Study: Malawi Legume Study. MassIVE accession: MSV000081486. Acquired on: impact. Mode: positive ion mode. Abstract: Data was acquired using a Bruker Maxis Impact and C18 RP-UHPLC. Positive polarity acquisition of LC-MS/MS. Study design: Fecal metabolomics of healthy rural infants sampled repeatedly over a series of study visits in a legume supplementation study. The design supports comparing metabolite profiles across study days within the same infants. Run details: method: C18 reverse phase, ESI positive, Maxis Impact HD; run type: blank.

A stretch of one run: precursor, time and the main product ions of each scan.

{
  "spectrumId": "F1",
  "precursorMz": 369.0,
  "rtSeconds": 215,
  "data": {"229.9": 96, "247.9": 93, "289.5": 105, "297.5": 150, "317.5": 103, "327.5": 87, "328.5": 196, "337.5": 164, "338.5": 249, "339.0": 147, "347.5": 113, "348.5": 999, "349.0": 105, "357.5": 231}
}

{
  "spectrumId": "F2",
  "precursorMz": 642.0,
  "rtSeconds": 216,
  "data": {"260.9": 135, "274.9": 145, "276.5": 124, "332.9": 120, "371.2": 124, "400.8": 142, "444.9": 120, "456.0": 149, "582.0": 223, "602.0": 999, "603.0": 142, "622.0": 124, "642.0": 152, "642.0": 244}
}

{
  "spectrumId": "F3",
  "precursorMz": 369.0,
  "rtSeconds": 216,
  "data": {"247.9": 180, "269.9": 113, "276.5": 130, "285.5": 120, "288.0": 81, "288.5": 95, "297.5": 200, "298.5": 89, "327.5": 87, "337.5": 122, "338.5": 521, "347.5": 95, "348.5": 999, "357.5": 385}
}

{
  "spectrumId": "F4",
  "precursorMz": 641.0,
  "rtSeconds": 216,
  "data": {"204.0": 77, "211.0": 77, "245.9": 97, "323.5": 110, "374.0": 108, "417.0": 80, "518.0": 112, "535.9": 75, "582.0": 77, "602.0": 553, "603.0": 80, "622.0": 127, "641.0": 999, "641.4": 86}
}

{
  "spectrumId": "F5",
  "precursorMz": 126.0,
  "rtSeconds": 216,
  "data": {"85.0": 999, "103.0": 323, "108.0": 87, "113.0": 101, "121.0": 121}
}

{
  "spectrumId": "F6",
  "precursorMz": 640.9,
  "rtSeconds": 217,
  "data": {"249.0": 140, "260.0": 121, "269.9": 140, "336.9": 144, "418.1": 132, "436.0": 185, "456.0": 155, "478.0": 140, "518.0": 189, "563.0": 121, "582.0": 159, "602.0": 741, "631.1": 129, "641.0": 999}
}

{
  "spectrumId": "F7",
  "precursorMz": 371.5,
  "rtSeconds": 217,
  "data": {"212.9": 108, "247.9": 119, "276.5": 83, "288.5": 107, "297.5": 128, "307.5": 112, "317.5": 89, "328.5": 164, "338.5": 352, "339.5": 88, "347.5": 223, "348.5": 999, "349.0": 126, "357.5": 410}
}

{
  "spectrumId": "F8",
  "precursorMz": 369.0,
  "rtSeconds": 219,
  "data": {"265.9": 196, "276.5": 325, "290.5": 182, "297.5": 154, "317.5": 232, "318.0": 148, "328.5": 271, "338.5": 786, "340.0": 165, "347.5": 235, "348.5": 999, "349.0": 215, "357.5": 353, "360.0": 227}
}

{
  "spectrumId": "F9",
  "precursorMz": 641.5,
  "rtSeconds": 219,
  "data": {"212.9": 297, "247.9": 275, "253.9": 200, "329.0": 200, "348.5": 189, "478.0": 259, "496.0": 194, "582.0": 194, "602.0": 999, "603.0": 205, "618.0": 248, "638.0": 200, "641.5": 691, "641.9": 205}
}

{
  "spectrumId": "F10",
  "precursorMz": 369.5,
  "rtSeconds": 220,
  "data": {"245.9": 106, "247.9": 141, "276.5": 216, "288.5": 323, "297.5": 422, "307.5": 197, "318.5": 133, "328.5": 211, "337.5": 188, "338.5": 594, "347.5": 312, "348.5": 999, "357.5": 489, "360.0": 110}
}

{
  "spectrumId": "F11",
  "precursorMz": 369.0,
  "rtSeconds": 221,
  "data": {"267.5": 116, "271.0": 116, "297.5": 234, "298.5": 118, "327.5": 132, "328.5": 328, "329.0": 169, "337.5": 305, "338.0": 143, "338.5": 725, "347.5": 475, "348.5": 999, "349.0": 277, "357.5": 577}
}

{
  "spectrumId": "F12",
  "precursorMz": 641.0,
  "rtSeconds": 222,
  "data": {"197.1": 72, "254.9": 87, "269.0": 81, "310.0": 108, "311.0": 77, "317.5": 98, "390.4": 83, "432.3": 74, "540.0": 149, "543.3": 77, "582.0": 81, "602.0": 580, "603.0": 100, "641.0": 999}
}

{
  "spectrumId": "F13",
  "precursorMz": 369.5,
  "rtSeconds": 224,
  "data": {"276.5": 210, "288.5": 140, "297.5": 156, "307.5": 259, "328.5": 89, "337.5": 223, "338.5": 444, "339.0": 92, "339.5": 204, "347.5": 229, "348.5": 999, "349.0": 210, "357.5": 456, "360.0": 176}
}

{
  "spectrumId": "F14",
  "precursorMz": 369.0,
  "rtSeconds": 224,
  "data": {"229.9": 133, "243.9": 103, "247.9": 124, "276.5": 113, "288.5": 135, "297.5": 263, "307.5": 112, "328.5": 466, "337.5": 139, "338.5": 445, "347.5": 333, "348.5": 999, "357.5": 612, "369.0": 128}
}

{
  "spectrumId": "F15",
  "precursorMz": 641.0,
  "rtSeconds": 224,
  "data": {"162.0": 93, "187.0": 99, "256.1": 96, "318.5": 96, "320.0": 91, "331.9": 91, "424.8": 85, "542.0": 99, "559.0": 93, "593.3": 99, "602.0": 611, "618.0": 105, "619.9": 85, "641.0": 999}
}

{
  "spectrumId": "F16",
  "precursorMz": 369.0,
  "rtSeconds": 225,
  "data": {"247.9": 99, "276.5": 79, "285.5": 78, "297.5": 118, "306.5": 97, "318.5": 139, "328.5": 252, "329.0": 78, "337.5": 82, "338.5": 579, "347.5": 377, "348.5": 999, "349.0": 143, "357.5": 448}
}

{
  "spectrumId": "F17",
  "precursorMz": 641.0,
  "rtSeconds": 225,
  "data": {"174.7": 111, "201.0": 79, "245.9": 93, "287.9": 83, "352.1": 88, "487.0": 97, "518.0": 74, "529.9": 83, "542.0": 83, "602.0": 225, "622.0": 88, "640.9": 76, "641.0": 999, "641.2": 83}
}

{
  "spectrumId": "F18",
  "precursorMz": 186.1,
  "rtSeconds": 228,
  "data": {"85.0": 82, "93.0": 71, "102.0": 104, "115.1": 90, "129.0": 141, "145.0": 79, "145.1": 178, "163.0": 175, "163.1": 999, "174.5": 96, "181.0": 82, "181.1": 392, "182.0": 99, "186.1": 141}
}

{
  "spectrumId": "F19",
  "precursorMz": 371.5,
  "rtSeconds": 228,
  "data": {"247.9": 208, "276.5": 237, "297.5": 320, "307.5": 370, "317.5": 117, "328.5": 318, "337.5": 335, "338.5": 552, "339.0": 152, "339.5": 115, "347.5": 395, "348.5": 999, "349.0": 182, "357.5": 295}
}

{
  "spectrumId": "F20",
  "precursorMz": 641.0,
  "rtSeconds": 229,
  "data": {"229.9": 92, "233.0": 73, "242.1": 65, "328.5": 67, "333.0": 69, "460.0": 65, "521.1": 69, "542.0": 69, "582.0": 163, "602.0": 440, "603.0": 69, "622.0": 69, "639.0": 73, "641.0": 999}
}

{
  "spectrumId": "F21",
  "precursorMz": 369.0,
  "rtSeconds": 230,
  "data": {"276.5": 133, "297.5": 251, "298.5": 181, "307.5": 175, "318.5": 160, "327.5": 114, "328.5": 101, "337.5": 245, "338.5": 274, "347.5": 147, "348.5": 999, "357.5": 480, "358.0": 139, "360.0": 207}
}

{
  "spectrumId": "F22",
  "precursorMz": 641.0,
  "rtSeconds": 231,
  "data": {"166.0": 73, "298.5": 82, "337.5": 80, "372.0": 87, "488.1": 97, "506.0": 73, "520.0": 82, "561.1": 82, "562.0": 82, "582.0": 126, "602.0": 451, "603.0": 99, "640.9": 138, "641.0": 999}
}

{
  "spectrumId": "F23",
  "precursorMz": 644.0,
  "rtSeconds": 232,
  "data": {"108.1": 52, "311.4": 45, "325.4": 43, "325.9": 50, "338.5": 42, "518.0": 43, "542.0": 41, "562.8": 45, "574.0": 42, "582.0": 45, "602.0": 240, "641.0": 261, "641.5": 103, "644.0": 999}
}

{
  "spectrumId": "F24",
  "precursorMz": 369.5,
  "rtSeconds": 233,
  "data": {"229.9": 116, "247.9": 128, "288.5": 185, "297.5": 152, "298.5": 130, "307.5": 157, "308.5": 150, "328.5": 202, "338.5": 698, "347.5": 291, "348.5": 999, "349.0": 164, "357.5": 447, "358.0": 135}
}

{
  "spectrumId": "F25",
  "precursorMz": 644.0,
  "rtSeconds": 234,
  "data": {"205.0": 24, "254.9": 23, "297.5": 19, "327.5": 21, "394.0": 22, "522.0": 20, "582.0": 22, "602.0": 110, "620.0": 21, "639.0": 28, "641.0": 187, "641.3": 27, "641.5": 120, "644.0": 999}
}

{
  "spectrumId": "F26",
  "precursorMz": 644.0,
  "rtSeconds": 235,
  "data": {"198.2": 27, "288.9": 25, "328.5": 29, "543.2": 25, "562.0": 35, "602.0": 91, "622.0": 30, "640.0": 27, "641.0": 222, "641.2": 28, "641.5": 30, "643.9": 27, "643.9": 26, "644.0": 999}
}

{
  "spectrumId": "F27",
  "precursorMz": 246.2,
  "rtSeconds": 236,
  "data": {"114.0": 70, "125.0": 64, "135.1": 59, "148.8": 123, "160.0": 67, "177.0": 109, "187.0": 64, "218.1": 53, "219.0": 148, "222.9": 64, "223.0": 59, "229.1": 61, "246.2": 78, "246.2": 999}
}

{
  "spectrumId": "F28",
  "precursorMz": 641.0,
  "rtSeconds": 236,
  "data": {"357.0": 135, "401.9": 111, "481.2": 131, "503.6": 111, "518.0": 166, "531.2": 118, "534.8": 111, "544.4": 128, "548.5": 107, "602.0": 335, "603.0": 152, "622.0": 183, "639.3": 114, "641.0": 999}
}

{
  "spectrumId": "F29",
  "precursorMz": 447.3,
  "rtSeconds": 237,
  "data": {"163.0": 66, "227.1": 88, "235.1": 91, "246.9": 94, "247.5": 71, "281.9": 80, "282.6": 68, "354.9": 74, "356.4": 68, "411.5": 91, "421.0": 71, "447.2": 111, "447.3": 999, "447.6": 88}
}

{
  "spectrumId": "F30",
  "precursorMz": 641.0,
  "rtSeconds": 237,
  "data": {"82.6": 192, "145.0": 211, "173.0": 180, "227.0": 199, "518.7": 211, "531.4": 211, "538.0": 180, "562.0": 223, "582.0": 285, "591.3": 180, "602.0": 627, "603.0": 236, "637.8": 223, "641.0": 999}
}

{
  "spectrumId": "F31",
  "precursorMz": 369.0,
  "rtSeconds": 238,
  "data": {"247.9": 176, "264.9": 127, "297.5": 312, "298.5": 146, "307.5": 123, "308.0": 129, "308.5": 142, "337.5": 146, "338.5": 327, "339.0": 155, "348.5": 999, "349.0": 174, "357.5": 693, "360.0": 151}
}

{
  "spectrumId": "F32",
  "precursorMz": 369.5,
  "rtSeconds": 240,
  "data": {"247.9": 134, "276.5": 156, "288.5": 135, "297.5": 240, "308.5": 110, "328.5": 140, "337.5": 147, "338.0": 95, "338.5": 445, "347.5": 207, "348.5": 999, "349.0": 124, "357.5": 685, "360.0": 146}
}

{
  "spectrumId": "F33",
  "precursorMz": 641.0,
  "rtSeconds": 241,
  "data": {"171.9": 64, "216.9": 63, "296.5": 55, "320.9": 70, "379.0": 59, "517.9": 73, "575.0": 91, "582.9": 82, "602.0": 445, "621.5": 59, "634.0": 57, "638.0": 100, "638.7": 64, "641.0": 999}
}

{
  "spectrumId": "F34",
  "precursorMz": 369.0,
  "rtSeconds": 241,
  "data": {"212.9": 126, "243.9": 95, "247.9": 179, "276.5": 175, "288.5": 113, "317.5": 152, "327.5": 119, "337.5": 155, "338.5": 619, "347.5": 130, "348.5": 999, "354.0": 139, "357.5": 470, "360.0": 108}
}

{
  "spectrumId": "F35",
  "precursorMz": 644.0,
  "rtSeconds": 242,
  "data": {"284.0": 21, "376.0": 23, "456.0": 53, "511.4": 21, "540.0": 29, "541.1": 23, "562.0": 28, "602.0": 44, "603.0": 46, "641.0": 327, "641.3": 25, "641.5": 110, "642.0": 23, "644.0": 999}
}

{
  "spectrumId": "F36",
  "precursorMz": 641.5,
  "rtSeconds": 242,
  "data": {"126.0": 252, "218.1": 348, "221.9": 281, "222.0": 237, "274.9": 237, "288.5": 252, "355.8": 281, "429.5": 266, "562.0": 237, "602.0": 999, "603.0": 281, "622.0": 392, "641.5": 303, "641.5": 592}
}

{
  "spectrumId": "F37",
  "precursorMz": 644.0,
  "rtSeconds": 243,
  "data": {"278.5": 24, "303.9": 25, "306.5": 24, "332.0": 26, "470.5": 26, "508.0": 25, "582.0": 32, "582.8": 26, "602.0": 84, "641.0": 222, "641.5": 85, "642.0": 57, "643.8": 30, "644.0": 999}
}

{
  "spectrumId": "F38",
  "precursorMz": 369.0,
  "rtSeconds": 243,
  "data": {"274.3": 124, "276.5": 161, "297.5": 228, "298.0": 198, "298.5": 141, "327.5": 163, "328.5": 222, "337.5": 122, "338.5": 701, "339.5": 175, "347.5": 206, "348.5": 999, "357.5": 465, "360.0": 222}
}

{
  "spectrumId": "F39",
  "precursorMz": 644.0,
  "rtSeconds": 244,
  "data": {"257.6": 53, "297.5": 73, "435.0": 62, "438.9": 54, "564.0": 51, "582.0": 95, "602.0": 165, "602.9": 56, "604.0": 53, "618.3": 51, "622.0": 63, "641.0": 402, "641.5": 91, "644.0": 999}
}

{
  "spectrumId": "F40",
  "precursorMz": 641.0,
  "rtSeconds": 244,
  "data": {"134.0": 70, "196.0": 70, "228.9": 64, "298.9": 64, "299.5": 64, "308.5": 70, "309.0": 66, "338.0": 116, "509.3": 70, "555.2": 70, "582.0": 72, "602.0": 349, "612.9": 74, "641.0": 999}
}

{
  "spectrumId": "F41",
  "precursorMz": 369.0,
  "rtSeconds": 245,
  "data": {"247.9": 234, "276.5": 125, "288.5": 162, "297.5": 412, "298.5": 153, "307.5": 113, "317.5": 120, "328.5": 120, "337.5": 188, "338.5": 232, "347.5": 194, "348.5": 999, "349.0": 150, "357.5": 267}
}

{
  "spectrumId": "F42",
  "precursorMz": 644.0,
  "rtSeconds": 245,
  "data": {"121.0": 32, "147.1": 29, "235.9": 34, "246.9": 31, "357.5": 34, "540.0": 39, "562.0": 31, "602.0": 161, "603.0": 42, "622.0": 32, "641.0": 178, "641.5": 37, "643.9": 49, "644.0": 999}
}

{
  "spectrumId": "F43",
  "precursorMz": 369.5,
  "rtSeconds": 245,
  "data": {"247.9": 107, "297.5": 91, "306.5": 99, "307.5": 173, "318.5": 74, "328.0": 80, "328.5": 277, "329.0": 84, "337.5": 183, "338.5": 308, "347.5": 392, "348.5": 999, "357.5": 434, "360.0": 105}
}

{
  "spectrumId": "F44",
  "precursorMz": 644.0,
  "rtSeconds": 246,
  "data": {"154.8": 18, "372.0": 21, "376.9": 19, "428.8": 19, "518.0": 28, "534.3": 20, "540.0": 22, "602.0": 107, "603.0": 23, "638.0": 21, "641.0": 221, "641.2": 25, "641.5": 59, "644.0": 999}
}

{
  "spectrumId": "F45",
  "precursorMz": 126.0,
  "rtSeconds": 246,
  "data": {"81.9": 64, "85.0": 999, "103.0": 217, "121.0": 83, "121.0": 70, "126.1": 86}
}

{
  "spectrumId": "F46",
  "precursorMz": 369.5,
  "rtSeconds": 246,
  "data": {"247.9": 140, "276.5": 132, "297.5": 237, "317.5": 177, "328.5": 201, "329.5": 158, "337.5": 121, "338.5": 410, "339.5": 130, "347.5": 391, "348.5": 999, "349.0": 154, "357.5": 713, "360.0": 175}
}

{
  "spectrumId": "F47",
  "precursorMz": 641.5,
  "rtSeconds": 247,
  "data": {"212.9": 206, "229.0": 191, "265.0": 242, "293.0": 198, "298.7": 220, "419.5": 206, "440.0": 235, "465.9": 294, "538.3": 198, "542.0": 257, "566.0": 301, "602.0": 999, "641.3": 220, "641.5": 808}
}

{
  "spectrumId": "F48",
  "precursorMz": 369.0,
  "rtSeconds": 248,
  "data": {"228.9": 95, "258.5": 97, "271.9": 134, "297.5": 339, "307.5": 210, "317.5": 143, "328.5": 180, "337.5": 154, "338.5": 395, "347.5": 205, "348.5": 999, "349.0": 156, "350.0": 162, "357.5": 607}
}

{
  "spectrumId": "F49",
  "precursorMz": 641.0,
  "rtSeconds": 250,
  "data": {"184.1": 114, "189.0": 132, "330.0": 128, "332.9": 117, "380.8": 114, "395.0": 107, "408.1": 121, "545.1": 110, "583.8": 110, "598.9": 121, "602.0": 775, "622.0": 114, "640.9": 188, "641.0": 999}
}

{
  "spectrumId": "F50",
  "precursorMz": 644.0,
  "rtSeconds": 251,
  "data": {"277.0": 47, "290.9": 41, "338.4": 40, "339.9": 51, "565.8": 49, "602.0": 149, "603.0": 71, "622.0": 62, "641.0": 310, "641.5": 101, "643.7": 40, "643.9": 41, "644.0": 999, "644.1": 47}
}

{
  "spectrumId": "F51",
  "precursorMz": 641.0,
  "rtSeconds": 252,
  "data": {"222.0": 218, "247.9": 251, "254.9": 227, "266.9": 170, "367.1": 175, "456.0": 223, "518.0": 237, "519.0": 170, "542.0": 241, "563.5": 185, "583.0": 294, "602.0": 876, "618.0": 180, "641.0": 999}
}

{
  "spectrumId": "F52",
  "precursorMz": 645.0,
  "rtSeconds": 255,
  "data": {"116.2": 324, "207.0": 333, "276.9": 270, "338.1": 297, "343.0": 261, "343.0": 243, "363.1": 288, "396.0": 270, "406.0": 252, "602.0": 495, "618.0": 234, "622.0": 522, "641.5": 909, "645.0": 999}
}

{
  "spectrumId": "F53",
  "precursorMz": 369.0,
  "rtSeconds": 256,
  "data": {"276.5": 85, "288.5": 124, "297.5": 138, "299.0": 82, "307.5": 169, "327.5": 92, "328.5": 188, "338.5": 439, "347.5": 514, "348.5": 999, "356.0": 92, "357.5": 383, "360.0": 175, "369.0": 95}
}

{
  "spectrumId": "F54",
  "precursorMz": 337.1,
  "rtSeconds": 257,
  "data": {"80.9": 65, "119.0": 65, "207.6": 73, "222.9": 86, "229.2": 73, "258.9": 63, "266.9": 86, "272.4": 73, "287.9": 71, "293.5": 63, "307.2": 73, "335.2": 63, "337.1": 230, "337.1": 999}
}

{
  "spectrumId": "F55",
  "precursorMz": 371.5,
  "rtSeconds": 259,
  "data": {"288.5": 86, "297.5": 221, "308.5": 106, "317.5": 144, "327.5": 107, "328.5": 82, "329.5": 100, "337.5": 85, "338.5": 352, "339.5": 103, "347.5": 310, "348.5": 999, "349.0": 178, "357.5": 528}
}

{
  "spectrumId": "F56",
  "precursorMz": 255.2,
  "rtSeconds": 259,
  "data": {"85.0": 77, "97.1": 75, "139.1": 69, "148.1": 89, "149.1": 122, "151.2": 147, "167.2": 80, "168.1": 108, "173.0": 80, "195.1": 999, "241.0": 77, "248.9": 100, "251.0": 89, "255.2": 302}
}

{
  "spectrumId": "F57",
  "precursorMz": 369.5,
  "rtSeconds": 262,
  "data": {"247.9": 90, "297.5": 358, "316.5": 95, "318.5": 126, "327.5": 100, "328.5": 191, "338.5": 297, "339.0": 206, "347.5": 134, "348.5": 999, "349.0": 98, "356.0": 105, "357.5": 253, "358.0": 144}
}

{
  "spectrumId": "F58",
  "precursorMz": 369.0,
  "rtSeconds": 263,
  "data": {"243.9": 98, "297.5": 362, "298.5": 97, "308.0": 94, "328.5": 217, "337.5": 203, "338.5": 404, "339.5": 132, "347.5": 214, "348.5": 999, "349.0": 172, "350.0": 88, "357.5": 475, "360.0": 82}
}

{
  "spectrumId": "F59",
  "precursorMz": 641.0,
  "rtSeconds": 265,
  "data": {"316.9": 102, "330.0": 116, "369.2": 106, "379.5": 109, "436.0": 98, "468.9": 98, "476.0": 123, "527.2": 98, "538.8": 106, "577.8": 102, "602.0": 422, "603.0": 211, "639.3": 102, "641.0": 999}
}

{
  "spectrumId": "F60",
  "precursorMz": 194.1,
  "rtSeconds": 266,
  "data": {"120.1": 42, "124.1": 71, "130.0": 56, "135.0": 157, "144.0": 56, "155.0": 63, "161.0": 59, "166.1": 54, "169.2": 54, "172.1": 73, "177.0": 52, "190.0": 50, "192.1": 59, "194.1": 999}
}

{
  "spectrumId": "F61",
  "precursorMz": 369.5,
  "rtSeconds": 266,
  "data": {"246.9": 167, "247.9": 270, "269.9": 184, "276.5": 222, "288.5": 413, "297.5": 311, "307.5": 217, "318.5": 151, "328.5": 287, "338.5": 347, "347.5": 258, "348.5": 999, "349.0": 194, "357.5": 442}
}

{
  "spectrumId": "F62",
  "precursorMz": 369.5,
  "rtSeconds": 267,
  "data": {"247.9": 167, "279.5": 153, "288.5": 221, "297.5": 205, "298.5": 151, "307.5": 99, "317.5": 167, "328.5": 402, "337.5": 183, "338.5": 511, "339.5": 183, "347.5": 358, "348.5": 999, "357.5": 273}
}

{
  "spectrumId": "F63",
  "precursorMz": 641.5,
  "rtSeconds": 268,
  "data": {"80.6": 461, "253.9": 599, "254.4": 446, "298.5": 446, "308.5": 492, "475.0": 507, "520.0": 692, "523.4": 584, "582.0": 461, "602.0": 999, "618.0": 492, "636.0": 492, "638.0": 554, "641.5": 461}
}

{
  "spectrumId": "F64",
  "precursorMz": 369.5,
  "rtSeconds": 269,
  "data": {"247.9": 154, "277.0": 116, "296.5": 114, "297.5": 300, "298.5": 219, "317.5": 191, "318.5": 130, "329.5": 171, "338.5": 319, "347.5": 396, "348.5": 999, "357.5": 477, "358.0": 136, "360.0": 132}
}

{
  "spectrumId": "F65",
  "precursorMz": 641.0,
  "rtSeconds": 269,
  "data": {"165.0": 156, "189.0": 109, "277.9": 96, "278.5": 96, "306.8": 121, "334.8": 96, "421.0": 112, "540.0": 105, "581.0": 99, "582.0": 217, "594.4": 131, "602.0": 338, "622.0": 128, "641.0": 999}
}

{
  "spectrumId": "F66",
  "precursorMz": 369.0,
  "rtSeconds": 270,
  "data": {"276.5": 87, "297.5": 138, "307.5": 82, "317.5": 88, "328.5": 119, "329.5": 80, "338.5": 403, "339.5": 140, "347.5": 167, "348.5": 999, "349.0": 127, "356.0": 105, "357.5": 361, "360.0": 104}
}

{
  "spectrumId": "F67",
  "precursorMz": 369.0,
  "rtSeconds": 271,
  "data": {"247.9": 223, "276.5": 100, "307.5": 155, "317.5": 207, "328.5": 377, "337.5": 236, "338.5": 396, "339.5": 92, "347.5": 158, "348.0": 160, "348.5": 999, "349.0": 93, "349.0": 109, "357.5": 420}
}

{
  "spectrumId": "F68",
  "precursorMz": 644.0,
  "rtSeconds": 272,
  "data": {"265.1": 29, "290.9": 29, "363.4": 35, "520.0": 35, "522.0": 39, "561.4": 30, "582.0": 34, "602.0": 70, "622.0": 38, "629.3": 37, "641.0": 358, "641.5": 82, "644.0": 999, "644.2": 29}
}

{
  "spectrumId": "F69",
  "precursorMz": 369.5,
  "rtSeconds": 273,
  "data": {"288.5": 257, "289.0": 188, "297.5": 614, "306.5": 360, "307.5": 188, "327.5": 247, "328.5": 207, "337.5": 282, "338.5": 586, "339.5": 182, "347.5": 420, "348.5": 999, "356.0": 182, "357.5": 868}
}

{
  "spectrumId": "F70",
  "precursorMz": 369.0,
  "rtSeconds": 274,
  "data": {"247.9": 184, "286.5": 131, "288.5": 175, "297.5": 551, "298.5": 135, "318.5": 378, "327.5": 180, "328.5": 192, "332.0": 175, "337.5": 135, "338.5": 901, "347.5": 376, "348.5": 999, "357.5": 334}
}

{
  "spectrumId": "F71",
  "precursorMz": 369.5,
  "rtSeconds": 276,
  "data": {"247.9": 141, "276.5": 147, "279.5": 147, "297.5": 141, "298.5": 189, "307.5": 369, "308.5": 181, "328.5": 164, "337.5": 141, "338.5": 424, "347.5": 124, "348.5": 999, "349.0": 149, "357.5": 519}
}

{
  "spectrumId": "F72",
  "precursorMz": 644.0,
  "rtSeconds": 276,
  "data": {"346.6": 34, "459.9": 42, "518.4": 41, "539.0": 46, "540.0": 36, "602.0": 47, "602.0": 176, "603.0": 41, "618.1": 46, "622.0": 50, "640.0": 38, "641.0": 191, "641.5": 56, "644.0": 999}
}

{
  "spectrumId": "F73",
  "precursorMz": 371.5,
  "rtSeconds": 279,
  "data": {"276.5": 106, "286.5": 127, "297.5": 163, "298.5": 167, "307.5": 106, "318.5": 115, "327.5": 103, "328.0": 109, "328.5": 233, "337.5": 100, "338.5": 445, "347.5": 419, "348.5": 999, "357.5": 730}
}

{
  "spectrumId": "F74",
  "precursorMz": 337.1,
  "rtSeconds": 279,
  "data": {"130.9": 65, "177.0": 47, "223.1": 56, "281.1": 47, "287.9": 54, "295.1": 51, "307.0": 100, "311.5": 62, "313.2": 82, "321.5": 51, "325.5": 62, "331.2": 74, "335.2": 56, "337.1": 999}
}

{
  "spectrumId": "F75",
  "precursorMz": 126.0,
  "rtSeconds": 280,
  "data": {"84.1": 80, "85.0": 999, "103.0": 106, "117.0": 74, "121.0": 58, "126.1": 122, "126.1": 67}
}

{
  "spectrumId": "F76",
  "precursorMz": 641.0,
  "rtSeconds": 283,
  "data": {"84.1": 101, "276.5": 111, "278.4": 94, "317.5": 104, "436.8": 128, "499.5": 94, "540.0": 175, "559.0": 118, "596.0": 128, "602.0": 333, "603.0": 87, "622.0": 87, "638.0": 232, "641.0": 999}
}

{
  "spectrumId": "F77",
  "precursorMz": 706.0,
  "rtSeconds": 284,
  "data": {"196.0": 70, "264.5": 52, "365.6": 54, "390.0": 61, "391.0": 46, "442.3": 65, "567.6": 55, "622.0": 65, "644.0": 999, "645.0": 157, "646.0": 52, "675.6": 57, "685.0": 55, "706.0": 105}
}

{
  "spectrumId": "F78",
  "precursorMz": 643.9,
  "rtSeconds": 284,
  "data": {"237.9": 73, "261.0": 118, "297.9": 88, "313.4": 76, "337.1": 94, "372.0": 79, "577.5": 176, "582.0": 235, "602.0": 532, "603.0": 123, "640.0": 100, "641.0": 220, "641.5": 159, "644.0": 999}
}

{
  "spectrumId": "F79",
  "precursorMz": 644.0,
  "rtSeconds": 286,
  "data": {"247.0": 28, "259.4": 30, "328.5": 33, "329.0": 28, "389.1": 27, "583.1": 35, "601.9": 28, "602.0": 107, "604.1": 30, "622.0": 66, "641.0": 73, "641.5": 62, "643.9": 42, "644.0": 999}
}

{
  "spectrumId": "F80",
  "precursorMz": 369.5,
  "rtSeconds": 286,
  "data": {"247.9": 90, "297.5": 158, "307.5": 133, "327.5": 84, "328.5": 179, "337.5": 102, "338.5": 549, "339.5": 96, "347.5": 336, "348.0": 73, "348.5": 999, "349.0": 109, "357.5": 646, "358.0": 79}
}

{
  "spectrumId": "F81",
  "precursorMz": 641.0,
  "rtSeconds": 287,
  "data": {"199.0": 133, "290.0": 217, "359.0": 133, "421.0": 167, "530.5": 128, "540.0": 138, "571.4": 157, "582.0": 143, "595.0": 162, "602.0": 580, "605.0": 157, "619.9": 202, "622.0": 182, "641.0": 999}
}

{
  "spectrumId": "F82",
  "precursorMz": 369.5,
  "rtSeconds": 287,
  "data": {"279.3": 108, "288.5": 122, "297.5": 466, "298.5": 205, "307.5": 356, "308.5": 149, "318.5": 133, "326.5": 110, "328.5": 349, "338.5": 693, "339.0": 157, "347.5": 155, "348.5": 999, "357.5": 637}
}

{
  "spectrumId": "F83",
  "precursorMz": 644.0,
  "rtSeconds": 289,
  "data": {"102.0": 25, "136.0": 22, "419.9": 26, "433.4": 23, "502.0": 29, "597.0": 32, "602.0": 54, "603.0": 38, "604.0": 34, "641.0": 170, "641.5": 41, "642.0": 40, "643.9": 35, "644.0": 999}
}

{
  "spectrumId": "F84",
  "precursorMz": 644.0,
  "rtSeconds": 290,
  "data": {"95.1": 53, "223.6": 51, "327.5": 53, "400.9": 53, "409.7": 58, "582.0": 51, "602.0": 96, "627.8": 53, "631.0": 58, "641.0": 112, "641.2": 62, "641.5": 64, "642.0": 55, "644.0": 999}
}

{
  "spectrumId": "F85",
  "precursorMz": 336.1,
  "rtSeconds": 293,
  "data": {"151.0": 319, "173.1": 181, "205.0": 234, "221.9": 340, "247.0": 191, "271.0": 234, "273.1": 319, "290.1": 404, "303.9": 276, "307.8": 234, "315.0": 276, "336.1": 181, "336.1": 244, "336.1": 999}
}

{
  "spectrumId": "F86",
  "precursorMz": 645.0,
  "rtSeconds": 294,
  "data": {"85.1": 612, "100.0": 795, "208.0": 693, "219.2": 653, "281.1": 591, "303.2": 713, "500.8": 754, "509.3": 673, "560.4": 550, "603.0": 816, "624.1": 550, "631.5": 816, "641.5": 897, "645.0": 999}
}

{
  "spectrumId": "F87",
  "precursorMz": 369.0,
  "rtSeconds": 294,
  "data": {"212.9": 206, "229.9": 221, "265.9": 142, "297.5": 235, "307.5": 184, "308.5": 155, "337.5": 388, "338.5": 591, "339.5": 196, "347.5": 452, "348.5": 999, "349.0": 157, "357.5": 292, "360.0": 172}
}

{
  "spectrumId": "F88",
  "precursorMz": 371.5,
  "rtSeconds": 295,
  "data": {"247.9": 121, "276.5": 100, "288.5": 108, "297.5": 131, "298.5": 125, "307.5": 106, "328.5": 158, "338.5": 419, "339.0": 123, "339.5": 106, "347.5": 443, "348.5": 999, "349.0": 128, "357.5": 335}
}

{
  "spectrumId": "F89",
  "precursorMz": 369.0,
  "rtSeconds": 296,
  "data": {"246.9": 132, "247.9": 218, "276.5": 208, "288.5": 228, "297.5": 375, "317.5": 161, "327.5": 130, "328.5": 153, "337.5": 214, "338.5": 470, "339.7": 118, "347.5": 320, "348.5": 999, "357.5": 303}
}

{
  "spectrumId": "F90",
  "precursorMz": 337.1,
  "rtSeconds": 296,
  "data": {"168.9": 60, "204.0": 60, "219.0": 95, "227.2": 63, "228.9": 72, "230.1": 60, "244.0": 63, "257.9": 78, "293.1": 115, "295.5": 81, "296.2": 72, "314.9": 83, "327.5": 107, "337.1": 999}
}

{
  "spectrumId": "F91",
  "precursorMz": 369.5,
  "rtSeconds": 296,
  "data": {"247.9": 65, "276.5": 101, "297.5": 76, "298.5": 78, "307.5": 114, "328.5": 102, "337.5": 105, "338.5": 392, "339.0": 114, "339.5": 59, "347.5": 238, "348.5": 999, "349.0": 62, "357.5": 379}
}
